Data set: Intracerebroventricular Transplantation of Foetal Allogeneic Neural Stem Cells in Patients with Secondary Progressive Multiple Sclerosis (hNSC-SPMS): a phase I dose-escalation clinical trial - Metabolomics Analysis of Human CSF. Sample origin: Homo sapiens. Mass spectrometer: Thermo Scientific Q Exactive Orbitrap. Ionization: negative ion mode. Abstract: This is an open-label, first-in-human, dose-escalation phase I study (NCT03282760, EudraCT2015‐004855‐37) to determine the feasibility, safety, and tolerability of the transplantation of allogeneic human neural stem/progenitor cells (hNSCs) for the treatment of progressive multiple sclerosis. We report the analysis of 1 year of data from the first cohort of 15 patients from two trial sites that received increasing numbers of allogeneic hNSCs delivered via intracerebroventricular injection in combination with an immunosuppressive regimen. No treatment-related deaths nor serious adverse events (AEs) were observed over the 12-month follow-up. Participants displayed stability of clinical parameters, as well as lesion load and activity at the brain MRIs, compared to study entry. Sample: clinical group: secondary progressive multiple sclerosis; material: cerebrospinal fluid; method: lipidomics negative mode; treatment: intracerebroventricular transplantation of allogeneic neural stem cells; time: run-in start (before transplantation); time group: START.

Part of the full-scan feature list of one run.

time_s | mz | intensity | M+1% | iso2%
101 | 258.1246 | 9.6e3 | - | -
101 | 395.0689 | 7.5e4 | - | -
101 | 332.0520 | 5.9e4 | - | -
101 | 317.0716 | 5.8e4 | - | -
101 | 159.9449 | 5.4e4 | - | -
101 | 301.0407 | 5.4e4 | - | -
101 | 135.0470 | 5.2e4 | - | -
101 | 173.0243 | 4.2e4 | - | -
101 | 317.0795 | 1.7e4 | - | -
101 | 229.1092 | 1.7e4 | - | -
101 | 236.1041 | 1.6e4 | - | -
101 | 671.0997 | 1.3e4 | - | -
101 | 430.0174 | 1.2e4 | - | -
101 | 284.9912 | 1.1e4 | - | -
101 | 509.1190 | 1.1e4 | - | -
101 | 158.8579 | 1.1e4 | - | -
101 | 351.0520 | 1.1e4 | - | -
101 | 231.0901 | 1.1e4 | - | -
101 | 176.9801 | 9.7e3 | - | -
101 | 241.0025 | 1.7e4 | - | -
101 | 218.1294 | 1.5e4 | - | -
101 | 184.0094 | 1.3e4 | - | -
101 | 279.1638 | 1.1e4 | - | -
101 | 251.1512 | 1.0e4 | - | -
101 | 240.8707 | 9.5e3 | - | -
101 | 243.1967 | 8.5e3 | - | -
101 | 156.0557 | 8.0e3 | - | -
101 | 368.2174 | 7.7e3 | - | -
102 | 397.0662 | 2.1e4 | - | -
102 | 367.2128 | 1.8e4 | - | -
102 | 281.0160 | 1.4e4 | - | -
102 | 313.6572 | 1.4e4 | - | -
102 | 243.0599 | 1.0e4 | - | -
102 | 245.1403 | 8.3e3 | - | -
102 | 156.9799 | 8.3e3 | - | -
102 | 525.2493 | 5.8e4 | 43 | -
102 | 237.9925 | 1.2e4 | - | -
102 | 206.1180 | 9.9e3 | - | -
102 | 250.1448 | 9.4e3 | - | -
102 | 225.1494 | 8.8e3 | - | -
102 | 146.0236 | 8.7e3 | - | -
102 | 297.5816 | 1.6e4 | - | -
102 | 312.4975 | 1.5e4 | - | -
102 | 203.9992 | 7.4e3 | - | -
103 | 253.0751 | 1.3e4 | - | -
103 | 252.1604 | 1.1e4 | - | -
103 | 171.0766 | 1.1e4 | - | -
103 | 185.0812 | 1.0e4 | - | -
103 | 374.9922 | 1.0e4 | - | -
103 | 581.1037 | 9.5e3 | - | -
103 | 233.1545 | 6.2e4 | - | -
103 | 237.0437 | 2.2e4 | - | -
103 | 313.1648 | 1.4e4 | - | -
103 | 353.2002 | 1.3e4 | - | -
103 | 289.1669 | 9.7e3 | - | -
103 | 284.0304 | 8.8e3 | - | -
104 | 459.2028 | 4.9e4 | 33 | -
104 | 136.0504 | 1.1e4 | - | -
104 | 228.9657 | 9.4e3 | - | -
104 | 187.1332 | 9.2e3 | - | -
104 | 329.0733 | 1.3e4 | - | -
104 | 287.9944 | 1.1e4 | - | -
104 | 308.1976 | 1.1e4 | - | -
104 | 197.1175 | 1.1e4 | - | -
104 | 179.1012 | 9.9e3 | - | -
104 | 247.1702 | 9.3e3 | - | -
105 | 395.2441 | 2.4e4 | - | -
105 | 245.1294 | 8.7e3 | - | -
105 | 583.2566 | 8.7e4 | 35 | -
105 | 433.0122 | 1.1e4 | - | -
106 | 286.0644 | 3.3e4 | - | -
106 | 169.0160 | 1.7e4 | - | -
106 | 152.9670 | 1.5e4 | - | -
106 | 219.0072 | 1.4e4 | - | -
106 | 377.0220 | 1.1e4 | - | -
106 | 179.0558 | 1.0e4 | - | -
106 | 381.0714 | 8.9e4 | 30 | 21
106 | 224.0322 | 7.3e4 | - | -
106 | 287.0620 | 2.9e4 | - | -
106 | 226.1195 | 1.5e4 | - | -
106 | 210.0296 | 1.2e4 | - | -
106 | 183.1382 | 1.0e4 | - | -
106 | 235.1089 | 1.0e4 | - | -
106 | 262.2027 | 9.8e3 | - | -
106 | 168.0187 | 2.9e4 | - | -
106 | 177.0774 | 2.8e4 | - | -
106 | 243.0602 | 1.4e4 | - | -
106 | 416.0194 | 1.3e4 | - | -
106 | 240.1352 | 1.0e4 | - | -
106 | 212.1402 | 9.9e3 | - | -
106 | 321.0625 | 9.4e3 | - | -
106 | 168.1133 | 9.3e3 | - | -
106 | 295.2283 | 9.0e3 | - | -
106 | 138.0661 | 6.9e3 | - | -
107 | 239.4461 | 4.0e4 | - | -
107 | 238.6773 | 1.4e4 | - | -
107 | 222.6836 | 1.1e4 | - | -
107 | 214.1083 | 1.1e4 | - | -
107 | 519.1036 | 8.4e3 | - | -
107 | 247.1447 | 8.4e3 | - | -
